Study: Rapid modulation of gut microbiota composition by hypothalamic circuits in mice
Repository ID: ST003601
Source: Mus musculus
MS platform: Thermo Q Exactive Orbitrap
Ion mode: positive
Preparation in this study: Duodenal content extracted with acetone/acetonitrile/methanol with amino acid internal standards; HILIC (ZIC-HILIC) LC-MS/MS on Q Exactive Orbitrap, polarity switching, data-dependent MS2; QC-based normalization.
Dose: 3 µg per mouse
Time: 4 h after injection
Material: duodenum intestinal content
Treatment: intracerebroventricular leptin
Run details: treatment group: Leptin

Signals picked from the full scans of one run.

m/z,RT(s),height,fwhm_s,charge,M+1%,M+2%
372.224,827,7.2e5,16,1,18,-
220.093,827,4.0e5,13,-,-,-
437.250,827,3.8e5,19,1,22,-
283.101,827,2.6e5,13,-,-,-
613.343,827,2.2e5,13,2,84,-
430.302,827,1.8e5,19,-,-,-
324.059,827,1.6e5,13,-,-,-
81.042,827,9.4e4,19,-,-,-
495.256,827,9.3e4,13,-,-,-
219.129,827,5.7e4,13,-,-,-
329.193,831,4.8e5,13,-,-,-
114.070,831,4.7e5,225,-,-,-
374.182,831,1.5e5,16,-,-,-
474.292,831,8.2e4,26,-,-,-
419.240,831,6.6e4,13,-,-,-
291.130,831,6.1e4,23,-,-,-
335.156,831,4.3e4,23,-,-,-
156.102,831,4.0e4,39,-,-,-
193.082,837,1.8e6,13,-,-,-
234.108,837,1.3e6,13,-,-,-
190.082,837,2.6e5,10,-,-,-
345.249,837,1.1e5,19,-,-,-
560.318,837,6.9e4,23,-,-,-
348.070,837,5.8e4,96,-,-,-
501.339,837,5.7e4,23,-,-,-
146.060,837,3.4e4,39,-,-,-
104.071,840,1.5e6,55,-,-,-
245.186,840,1.0e6,13,-,-,-
303.145,840,1.0e6,13,-,-,-
425.250,840,8.4e5,16,-,-,-
340.197,840,5.3e5,16,-,-,-
387.271,840,4.4e5,16,-,-,-
294.129,840,1.1e5,19,-,-,-
460.312,840,9.7e4,23,-,-,-
538.298,840,7.6e4,19,-,-,-
411.234,840,7.0e4,32,-,-,-
419.188,840,6.9e4,26,-,-,-
192.108,840,5.1e4,55,-,-,-
164.107,840,4.4e4,132,-,-,-
144.138,840,3.9e4,26,-,-,-
247.103,844,2.2e5,13,-,-,-
142.026,844,1.6e5,58,-,-,-
172.133,844,3.8e4,32,-,-,-
359.265,847,8.1e5,19,1,17,-
334.662,847,5.3e5,13,-,-,-
391.237,847,3.3e5,13,-,-,-
534.303,847,2.2e5,16,-,-,-
361.208,847,1.5e5,13,-,-,-
668.318,847,1.1e5,13,-,-,-
132.107,847,1.0e5,26,-,-,-
142.948,847,1.0e5,48,-,-,-
462.274,847,1.0e5,29,-,-,-
416.286,847,8.9e4,45,-,-,-
90.977,847,8.5e4,58,-,-,-
436.230,847,6.6e4,13,-,-,-
181.133,847,6.1e4,151,-,-,-
473.307,847,6.1e4,22,-,-,-
90.094,847,5.5e4,32,-,-,-
220.093,850,5.1e5,13,-,-,-
456.293,850,2.7e5,16,-,-,-
114.098,850,2.3e5,42,-,-,-
379.145,850,2.2e5,13,-,-,-
83.080,850,1.7e5,26,-,-,-
107.967,850,1.7e5,48,-,-,-
417.245,850,1.5e5,16,-,-,-
228.650,850,9.4e4,19,-,-,-
404.192,850,7.9e4,19,-,-,-
398.203,850,6.0e4,32,-,-,-
166.123,850,5.6e4,148,-,-,-
137.051,850,4.7e4,32,-,-,-
181.097,850,3.5e4,35,-,-,-
104.071,853,1.2e6,16,-,-,-
231.170,853,2.6e5,16,-,-,-
132.098,853,1.5e5,22,-,-,-
486.303,853,9.7e4,19,-,-,-
166.093,853,6.1e4,35,-,-,-
316.234,853,5.7e4,16,-,-,-
378.161,853,5.0e4,13,-,-,-
73.084,853,4.4e4,55,-,-,-
301.187,856,8.2e5,13,-,-,-
401.312,856,1.6e5,13,-,-,-
403.717,856,9.5e4,13,-,-,-
370.208,860,1.9e5,29,-,-,-
474.304,860,1.3e5,13,-,-,-
383.732,860,6.0e4,13,-,-,-
342.156,863,8.5e5,16,1,17,-
533.329,863,3.8e5,13,-,-,-
379.204,863,3.7e5,10,-,-,-
373.255,863,2.5e5,13,-,-,-
427.260,863,1.2e5,13,-,-,-
180.136,863,9.8e4,16,-,-,-
467.261,863,9.0e4,22,-,-,-
183.989,863,5.7e4,48,-,-,-
636.554,863,4.7e4,29,-,-,-
100.076,866,1.7e6,67,-,-,-
72.081,866,8.9e5,70,-,-,-
141.113,866,8.5e5,129,-,-,-
340.198,866,7.4e5,13,1,14,-
227.125,866,7.3e5,64,1,10,-
86.096,866,5.8e5,157,-,-,-
136.048,866,5.5e5,61,-,-,-
354.213,866,3.5e5,13,-,-,-
94.062,866,2.8e5,16,-,-,-
89.071,866,2.4e5,396,-,-,-
131.118,866,1.5e5,707,-,-,-
127.033,866,1.2e5,170,-,-,-
92.059,866,1.1e5,22,-,-,-
136.043,866,1.1e5,22,-,-,-
142.061,866,9.6e4,122,-,-,-
117.102,866,8.9e4,663,-,-,-
138.116,866,8.2e4,19,-,-,-
274.212,866,7.9e4,16,-,-,-
134.106,866,7.9e4,67,-,-,-
446.297,866,7.5e4,26,-,-,-
148.993,866,7.1e4,45,-,-,-
118.082,866,6.5e4,51,-,-,-
400.295,866,6.4e4,67,-,-,-
152.022,866,6.2e4,80,-,-,-
256.175,866,5.4e4,26,-,-,-
406.295,866,5.0e4,19,-,-,-
662.570,866,4.4e4,35,-,-,-
214.118,866,4.0e4,42,-,-,-
74.060,869,1.2e6,19,-,-,-
121.065,869,6.3e5,51,-,-,-
359.240,869,3.4e5,13,-,-,-
148.097,869,3.3e5,13,-,-,-
376.295,869,2.7e5,48,1,24,-
175.107,869,2.4e5,13,-,-,-
229.155,869,2.2e5,16,-,-,-
114.099,869,2.1e5,22,-,-,-
180.102,869,2.0e5,22,-,-,-
498.267,869,1.8e5,19,-,-,-
126.055,869,1.8e5,344,-,-,-
196.097,869,1.6e5,35,-,-,-
352.296,869,1.2e5,132,-,-,-
181.072,869,1.0e5,19,-,-,-
152.058,869,9.1e4,83,-,-,-
441.245,869,8.0e4,13,-,-,-
188.070,869,7.3e4,48,-,-,-
123.100,869,6.8e4,306,-,-,-
103.054,869,6.7e4,96,-,-,-
150.091,869,6.5e4,58,-,-,-
224.128,869,6.0e4,39,-,-,-
185.092,869,5.7e4,39,-,-,-
166.072,869,5.6e4,244,-,-,-
154.097,869,5.5e4,212,-,-,-
123.092,869,5.5e4,154,-,-,-
172.097,869,5.4e4,83,-,-,-
138.043,869,4.8e4,209,-,-,-
123.044,869,4.7e4,29,-,-,-
409.314,869,4.7e4,58,-,-,-
107.060,869,4.6e4,109,-,-,-
390.300,869,3.9e4,26,-,-,-
146.096,869,3.9e4,58,-,-,-
158.092,869,3.5e4,29,-,-,-
168.113,869,3.4e4,32,-,-,-
326.182,872,3.0e5,16,-,-,-
393.224,872,2.1e5,10,-,-,-
385.255,872,1.6e5,22,-,-,-
140.082,872,1.4e5,479,-,-,-
383.203,872,1.3e5,13,-,-,-
487.323,872,8.3e4,22,-,-,-
225.123,872,7.4e4,26,-,-,-
371.211,872,7.4e4,26,-,-,-
109.076,872,3.6e4,67,-,-,-
79.990,876,7.4e5,48,-,-,-
184.060,876,3.3e5,13,-,-,-
184.008,876,3.1e5,19,-,-,-
632.339,876,9.8e4,26,-,-,-
283.998,876,7.5e4,22,-,-,-
146.165,876,5.8e4,64,-,-,-
330.279,876,5.7e4,222,-,-,-
782.567,876,5.7e4,45,-,-,-
212.103,876,5.5e4,106,-,-,-
145.985,876,4.5e4,84,-,-,-
245.160,876,3.9e4,42,-,-,-
175.087,876,3.7e4,51,-,-,-
550.205,879,1.6e6,13,-,-,-
297.132,879,8.9e5,16,-,-,-
389.121,879,7.8e5,19,-,-,-
185.071,879,6.3e5,16,-,-,-
222.029,879,5.9e5,16,-,-,-
125.000,879,5.0e5,16,-,-,-
83.081,879,2.4e5,35,-,-,-
98.984,879,1.9e5,16,-,-,-
278.160,879,1.9e5,19,-,-,-
166.026,879,1.9e5,13,-,-,-
572.187,879,1.8e5,13,-,-,-
430.302,879,1.8e5,13,-,-,-
117.066,879,1.8e5,26,-,-,-
394.099,879,1.3e5,13,-,-,-
474.267,879,9.9e4,13,-,-,-
140.011,879,9.8e4,10,-,-,-
427.106,879,9.7e4,10,-,-,-
152.107,879,8.4e4,83,-,-,-
165.102,879,8.0e4,186,-,-,-
210.123,879,4.3e4,80,-,-,-
212.139,879,3.7e4,35,-,-,-
307.282,879,3.5e4,122,-,-,-
184.139,882,2.4e5,16,-,-,-
377.221,882,5.4e4,19,-,-,-
184.080,885,5.9e5,19,-,-,-
214.647,885,1.0e5,13,-,-,-
505.253,885,6.1e4,16,-,-,-
428.286,888,3.6e5,13,-,-,-
83.040,888,1.9e5,61,-,-,-
389.250,888,1.6e5,13,-,-,-
454.302,888,1.1e5,16,-,-,-
408.213,888,9.0e4,13,-,-,-
252.144,888,4.7e4,29,-,-,-
156.102,888,3.4e4,48,-,-,-
74.060,892,1.5e6,29,-,-,-
198.124,892,4.1e5,13,-,-,-
160.097,892,3.0e5,93,-,-,-
154.072,892,1.3e5,13,-,-,-
150.077,892,1.3e5,48,-,-,-
438.211,892,9.9e4,10,-,-,-
458.297,892,9.4e4,16,-,-,-
227.655,892,7.9e4,22,-,-,-
111.044,892,7.8e4,42,-,-,-
213.123,892,7.2e4,67,-,-,-
137.065,892,6.6e4,273,-,-,-
460.233,892,6.5e4,16,-,-,-
160.108,892,5.5e4,260,-,-,-
131.120,892,5.0e4,154,-,-,-
134.027,892,4.5e4,29,-,-,-
124.043,892,3.9e4,32,-,-,-
283.103,892,3.8e4,32,-,-,-
331.234,895,1.1e6,13,-,-,-
356.192,895,8.5e5,13,-,-,-
114.063,895,4.2e5,22,-,-,-
402.271,895,8.2e4,26,-,-,-
115.072,895,7.3e4,64,-,-,-
453.246,895,5.9e4,13,-,-,-
142.117,895,5.8e4,234,-,-,-
114.076,895,5.6e4,148,-,-,-
257.161,895,4.4e4,26,-,-,-
100.076,898,1.7e6,51,-,-,-
374.239,898,1.1e6,16,-,-,-
365.218,898,6.9e5,13,-,-,-
395.228,898,6.0e5,13,-,-,-
67.042,898,4.0e5,87,-,-,-
359.240,898,3.1e5,19,-,-,-
634.322,898,3.0e5,13,1,28,-
185.092,898,6.0e4,122,-,-,-
400.320,898,5.2e4,90,-,-,-
326.004,898,4.9e4,29,-,-,-
126.102,898,4.5e4,32,-,-,-
132.077,901,1.0e6,48,1,4,-
114.062,901,4.9e5,51,-,-,-
457.240,901,2.6e5,13,-,-,-
317.665,901,1.2e5,13,-,-,-
139.988,901,4.4e4,74,-,-,-
204.123,901,4.2e4,26,-,-,-
787.602,901,3.8e4,22,-,-,-
222.112,901,3.7e4,32,-,-,-
262.050,904,5.7e5,13,-,-,-
169.061,904,3.1e5,39,-,-,-
157.061,904,3.0e5,29,-,-,-
133.028,904,2.8e5,10,-,-,-
304.022,904,2.5e5,19,-,-,-
252.977,904,1.8e5,13,-,-,-
137.983,904,1.5e5,13,-,-,-
345.224,904,9.4e4,26,-,-,-
194.048,904,7.7e4,22,-,-,-
234.947,904,6.0e4,16,-,-,-
156.066,904,3.1e4,16,-,-,-
197.103,908,3.8e5,16,-,-,-
142.939,908,1.6e5,35,-,-,-
389.235,908,1.2e5,16,-,-,-
435.240,908,1.1e5,10,-,-,-
322.212,908,8.7e4,22,-,-,-
186.136,908,7.4e4,13,-,-,-
154.990,908,4.0e4,26,-,-,-
294.181,911,1.3e6,16,1,13,-
138.091,911,1.3e6,32,-,-,-
160.076,911,3.6e5,13,-,-,-
161.107,911,3.1e5,13,-,-,-
361.244,911,3.0e5,16,-,-,-
317.218,911,3.0e5,13,-,-,-
128.082,911,2.5e5,45,-,-,-
201.123,911,2.1e5,16,-,-,-
149.074,911,1.6e5,13,-,-,-
210.112,911,1.2e5,19,-,-,-
222.149,911,1.0e5,22,-,-,-
227.114,911,9.6e4,29,-,-,-
556.803,911,9.5e4,13,-,-,-
122.068,911,8.1e4,29,-,-,-
127.050,911,7.9e4,32,-,-,-
173.128,911,7.6e4,26,-,-,-
190.107,911,7.5e4,87,-,-,-
224.128,911,6.9e4,29,-,-,-
126.091,911,6.4e4,254,-,-,-
568.309,911,5.9e4,13,-,-,-
166.093,911,5.5e4,19,-,-,-
219.113,911,5.0e4,128,-,-,-
113.107,911,4.4e4,19,-,-,-
200.139,911,3.8e4,61,-,-,-
345.249,914,4.1e5,13,-,-,-
95.064,914,3.6e4,19,-,-,-
397.219,917,1.4e5,16,-,-,-
357.249,917,1.2e5,42,-,-,-
240.170,920,5.0e5,16,-,-,-
326.182,920,4.3e5,13,-,-,-
471.292,920,7.5e4,26,-,-,-
183.965,920,6.3e4,45,-,-,-
90.078,920,6.1e4,32,-,-,-
164.920,920,3.7e4,32,-,-,-
331.234,924,8.4e5,16,1,14,-
289.206,924,3.1e5,35,-,-,-
188.139,924,2.9e5,19,-,-,-
375.236,924,1.9e5,19,-,-,-
189.135,924,1.7e5,13,-,-,-
432.227,924,1.3e5,13,-,-,-
200.103,924,1.0e5,23,-,-,-
343.233,924,8.3e4,13,-,-,-
166.080,924,6.6e4,29,-,-,-
472.289,924,6.3e4,42,-,-,-
95.056,924,4.3e4,84,-,-,-
72.044,924,3.4e4,32,-,-,-
63.064,924,3.2e4,129,-,-,-
359.240,927,2.2e5,23,-,-,-
416.261,927,1.3e5,13,-,-,-
100.039,927,4.9e4,228,-,-,-
317.218,930,4.0e5,16,-,-,-
361.244,930,3.9e5,16,1,14,-
389.250,930,2.2e5,16,-,-,-
413.214,930,9.9e4,13,-,-,-
282.179,930,8.7e4,13,-,-,-
375.206,930,6.1e4,39,-,-,-
132.143,930,3.5e4,32,-,-,-
347.229,933,3.7e5,16,-,-,-
356.193,933,1.7e5,19,-,-,-
167.118,933,5.4e4,122,-,-,-
154.086,933,4.2e4,26,-,-,-
333.192,937,1.9e5,13,-,-,-
473.307,937,8.5e4,13,-,-,-
95.063,937,3.9e4,26,-,-,-
191.103,937,3.4e4,35,-,-,-
138.055,937,3.3e4,22,-,-,-
76.039,940,1.8e6,13,-,-,-
72.081,940,6.5e5,93,-,-,-
114.063,940,3.8e5,96,-,-,-
442.277,940,1.8e5,16,-,-,-
723.856,940,8.6e4,19,2,78,-
166.080,940,8.5e4,100,-,-,-
190.097,940,6.1e4,19,-,-,-
141.958,940,5.5e4,77,-,-,-
123.941,940,4.8e4,35,-,-,-
377.299,940,4.1e4,16,-,-,-
383.203,943,2.7e5,19,-,-,-
85.076,943,3.5e4,42,-,-,-
74.096,946,1.6e6,247,-,-,-
74.060,946,9.5e5,55,-,-,-
345.224,946,4.1e5,16,-,-,-
319.140,946,2.8e5,13,-,-,-
381.213,946,2.4e5,13,-,-,-
374.239,946,2.2e5,23,-,-,-
653.350,946,2.0e5,16,-,-,-
584.340,946,1.9e5,13,-,-,-
83.040,946,1.5e5,48,-,-,-
440.225,946,1.4e5,13,-,-,-
114.034,946,1.4e5,32,-,-,-
444.281,946,1.2e5,23,-,-,-
258.181,946,1.2e5,13,-,-,-
174.124,946,1.1e5,39,-,-,-
152.036,946,8.6e4,48,-,-,-
459.292,946,6.3e4,22,-,-,-
142.948,946,4.6e4,35,-,-,-
267.172,946,3.9e4,45,-,-,-
158.964,946,3.7e4,26,-,-,-
294.227,946,3.6e4,23,-,-,-
122.068,946,3.6e4,58,-,-,-
146.096,946,3.5e4,125,-,-,-
210.124,946,3.5e4,16,-,-,-
180.088,946,3.4e4,32,-,-,-
123.055,950,1.1e6,109,-,-,-
151.035,950,7.5e5,45,1,4,13
342.177,950,4.0e5,16,-,-,-
520.509,950,3.8e5,929,1,37,-
165.051,950,2.2e5,45,-,-,-
371.240,950,1.2e5,19,-,-,-
515.318,950,1.0e5,13,-,-,-
228.134,950,5.7e4,90,-,-,-
183.989,950,5.0e4,45,-,-,-
228.128,950,5.0e4,68,-,-,-
406.295,950,4.6e4,93,-,-,-
94.045,950,4.5e4,23,-,-,-
154.990,950,4.0e4,29,-,-,-
156.102,950,3.8e4,55,-,-,-
95.024,950,3.8e4,100,-,-,-
611.542,950,3.7e4,26,-,-,-
89.079,950,3.3e4,48,-,-,-
110.008,950,3.1e4,35,-,-,-
168.113,950,3.1e4,48,-,-,-
170.081,950,3.1e4,51,-,-,-
388.255,953,5.8e5,16,-,-,-
347.228,953,3.6e5,16,-,-,-
414.271,953,2.8e5,16,-,-,-
417.271,953,1.1e5,13,-,-,-
